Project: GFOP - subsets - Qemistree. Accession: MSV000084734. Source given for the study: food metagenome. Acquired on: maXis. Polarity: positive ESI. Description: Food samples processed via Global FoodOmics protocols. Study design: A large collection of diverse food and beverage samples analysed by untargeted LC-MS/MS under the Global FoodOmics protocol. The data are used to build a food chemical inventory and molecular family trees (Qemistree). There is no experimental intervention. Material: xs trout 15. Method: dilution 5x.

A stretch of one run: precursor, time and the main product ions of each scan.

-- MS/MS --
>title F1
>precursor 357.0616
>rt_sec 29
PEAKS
mz:178.0603 | height:15
mz:203.0672 | height:9
mz:204.0768 | height:12
mz:205.0825 | height:41
mz:233.0786 | height:16
mz:287.0552 | height:42
mz:329.0683 | height:13
mz:339.0517 | height:73
mz:340.0545 | height:13
mz:357.0613 | height:100

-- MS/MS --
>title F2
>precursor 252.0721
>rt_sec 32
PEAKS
mz:136.0375 | height:30
mz:163.0488 | height:100
mz:164.0549 | height:22
mz:178.0713 | height:9
mz:179.0646 | height:7
mz:189.0405 | height:9
mz:193.0571 | height:7
mz:195.0391 | height:7
mz:206.0643 | height:14
mz:234.0611 | height:39

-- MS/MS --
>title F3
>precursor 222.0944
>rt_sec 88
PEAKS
mz:104.0538 | height:6
mz:110.0603 | height:10
mz:120.0457 | height:8
mz:128.0681 | height:4
mz:133.0323 | height:4
mz:164.0561 | height:11
mz:165.0646 | height:100
mz:166.0670 | height:15
mz:167.0209 | height:4
mz:222.0943 | height:7

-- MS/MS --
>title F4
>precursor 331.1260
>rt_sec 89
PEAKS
mz:105.0353 | height:5
mz:149.0589 | height:11
mz:240.0983 | height:10
mz:271.1066 | height:5
mz:272.1146 | height:7
mz:285.1205 | height:100
mz:286.1180 | height:10
mz:287.1127 | height:5
mz:331.1298 | height:24

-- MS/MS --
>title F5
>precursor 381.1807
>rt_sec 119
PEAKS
mz:147.0329 | height:14
mz:165.0433 | height:15
mz:187.0638 | height:6
mz:205.0749 | height:48
mz:223.0851 | height:44
mz:224.0888 | height:7
mz:233.0694 | height:100
mz:234.0730 | height:5
mz:251.0788 | height:64
mz:252.0825 | height:7

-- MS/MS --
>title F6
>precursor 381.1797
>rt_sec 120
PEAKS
mz:147.0324 | height:16
mz:165.0417 | height:22
mz:187.0655 | height:12
mz:205.0750 | height:52
mz:223.0836 | height:53
mz:233.0689 | height:100
mz:234.0734 | height:6
mz:251.0802 | height:76
mz:252.0831 | height:7
mz:335.1794 | height:5

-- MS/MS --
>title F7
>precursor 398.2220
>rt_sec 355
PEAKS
mz:91.0539 | height:63
mz:119.0849 | height:49
mz:131.0850 | height:92
mz:141.0709 | height:83
mz:145.1004 | height:94
mz:159.1158 | height:51
mz:169.1019 | height:68
mz:187.1074 | height:75
mz:265.0732 | height:67
mz:279.0903 | height:100

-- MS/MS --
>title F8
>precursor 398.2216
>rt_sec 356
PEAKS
mz:131.0839 | height:82
mz:133.1004 | height:76
mz:141.0719 | height:76
mz:143.0832 | height:88
mz:145.1031 | height:86
mz:159.1166 | height:84
mz:169.0975 | height:75
mz:187.1101 | height:100
mz:265.0721 | height:65
mz:279.0913 | height:69

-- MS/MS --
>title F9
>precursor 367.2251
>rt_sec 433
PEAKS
mz:129.0706 | height:38
mz:131.0852 | height:56
mz:146.0955 | height:62
mz:186.1265 | height:43
mz:218.1183 | height:67
mz:288.2031 | height:41
mz:349.2138 | height:52
mz:365.1385 | height:48
mz:365.2690 | height:78
mz:367.2276 | height:100

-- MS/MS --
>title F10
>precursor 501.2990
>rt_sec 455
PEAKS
mz:120.9664 | height:12
mz:195.0020 | height:13
mz:341.3055 | height:40
mz:342.3106 | height:10
mz:381.2933 | height:8
mz:443.2571 | height:16
mz:461.2628 | height:100
mz:462.2667 | height:12
mz:477.2332 | height:9
mz:495.2412 | height:7

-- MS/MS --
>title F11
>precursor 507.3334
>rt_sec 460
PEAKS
mz:336.3253 | height:6
mz:367.3226 | height:44
mz:368.3259 | height:8
mz:507.3318 | height:100

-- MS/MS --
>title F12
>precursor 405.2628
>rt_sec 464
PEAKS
mz:307.1892 | height:21
mz:405.2620 | height:100

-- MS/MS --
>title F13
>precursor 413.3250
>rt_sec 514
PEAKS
mz:184.0751 | height:10
mz:337.2073 | height:16
mz:338.2141 | height:9
mz:355.2076 | height:6
mz:413.3249 | height:100

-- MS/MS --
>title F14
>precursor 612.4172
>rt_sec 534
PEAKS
mz:612.4149 | height:100
mz:612.9163 | height:62

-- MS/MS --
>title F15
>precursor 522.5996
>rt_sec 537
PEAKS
mz:184.0759 | height:6
mz:522.5994 | height:100

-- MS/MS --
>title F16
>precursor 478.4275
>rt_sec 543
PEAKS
mz:137.0600 | height:100
mz:138.0629 | height:11
mz:417.3779 | height:20
mz:418.3823 | height:12

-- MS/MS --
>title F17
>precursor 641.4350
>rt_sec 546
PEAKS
mz:184.0717 | height:4
mz:639.3958 | height:3
mz:641.4374 | height:100

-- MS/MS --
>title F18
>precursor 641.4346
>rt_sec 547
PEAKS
mz:640.4163 | height:3
mz:641.4377 | height:100

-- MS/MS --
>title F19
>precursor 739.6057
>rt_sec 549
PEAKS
mz:125.0019 | height:2
mz:146.9836 | height:5
mz:184.0740 | height:100
mz:185.0777 | height:5
mz:363.2920 | height:3
mz:381.3007 | height:36
mz:382.3008 | height:9
mz:537.4910 | height:3
mz:559.4739 | height:2
mz:603.5350 | height:16

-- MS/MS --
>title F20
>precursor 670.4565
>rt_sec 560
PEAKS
mz:184.0736 | height:83
mz:667.3984 | height:7
mz:668.4086 | height:4
mz:670.4581 | height:100

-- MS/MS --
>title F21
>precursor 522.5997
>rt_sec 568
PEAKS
mz:184.0716 | height:2
mz:270.3141 | height:2
mz:271.3217 | height:1
mz:520.5855 | height:1
mz:522.5987 | height:100

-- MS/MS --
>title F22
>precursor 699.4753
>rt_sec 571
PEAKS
mz:184.0719 | height:18
mz:265.2520 | height:6
mz:266.2858 | height:7
mz:279.2703 | height:8
mz:313.2780 | height:7
mz:339.2897 | height:80
mz:340.2903 | height:15
mz:364.2604 | height:10
mz:561.5262 | height:6
mz:699.4773 | height:100

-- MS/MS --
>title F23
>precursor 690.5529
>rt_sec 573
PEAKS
mz:184.0733 | height:100
mz:228.2345 | height:6
mz:264.2698 | height:9
mz:282.2790 | height:12
mz:300.2870 | height:13
mz:492.4828 | height:5
mz:510.4913 | height:31
mz:511.4963 | height:11
mz:528.5008 | height:16
mz:529.5054 | height:6

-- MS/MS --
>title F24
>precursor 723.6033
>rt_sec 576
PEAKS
mz:164.0086 | height:2
mz:184.0737 | height:100
mz:185.0774 | height:8
mz:339.2895 | height:7
mz:720.5583 | height:7
mz:721.5746 | height:3
mz:723.6029 | height:45

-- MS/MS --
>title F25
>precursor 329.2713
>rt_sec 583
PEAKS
mz:86.0964 | height:11
mz:124.9989 | height:24
mz:184.0728 | height:100
mz:185.0778 | height:7
mz:228.2321 | height:3
mz:264.2682 | height:61
mz:265.2755 | height:10

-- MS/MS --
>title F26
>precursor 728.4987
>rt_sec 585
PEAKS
mz:184.0733 | height:100
mz:185.0753 | height:4
mz:265.2519 | height:2
mz:339.2899 | height:28
mz:340.2934 | height:7
mz:390.2779 | height:4
mz:587.5424 | height:3
mz:591.5367 | height:3
mz:728.4979 | height:24

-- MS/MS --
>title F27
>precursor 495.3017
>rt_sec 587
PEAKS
mz:184.0753 | height:1
mz:492.5546 | height:1
mz:493.5462 | height:1
mz:495.3014 | height:100

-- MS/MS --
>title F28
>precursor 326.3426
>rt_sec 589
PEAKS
mz:74.0626 | height:7
mz:125.0006 | height:4
mz:184.0744 | height:17
mz:264.2683 | height:14
mz:324.3252 | height:7
mz:326.3418 | height:100

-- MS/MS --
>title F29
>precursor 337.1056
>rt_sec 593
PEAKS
mz:86.0977 | height:9
mz:124.9997 | height:23
mz:184.0732 | height:100
mz:264.2694 | height:74
mz:265.2737 | height:13
mz:284.2949 | height:5

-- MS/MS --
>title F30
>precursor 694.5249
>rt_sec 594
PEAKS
mz:146.9804 | height:1
mz:184.0729 | height:9
mz:514.4004 | height:1
mz:514.4600 | height:4
mz:515.4641 | height:1
mz:638.4516 | height:4
mz:639.4576 | height:1
mz:691.4518 | height:1
mz:694.5251 | height:100
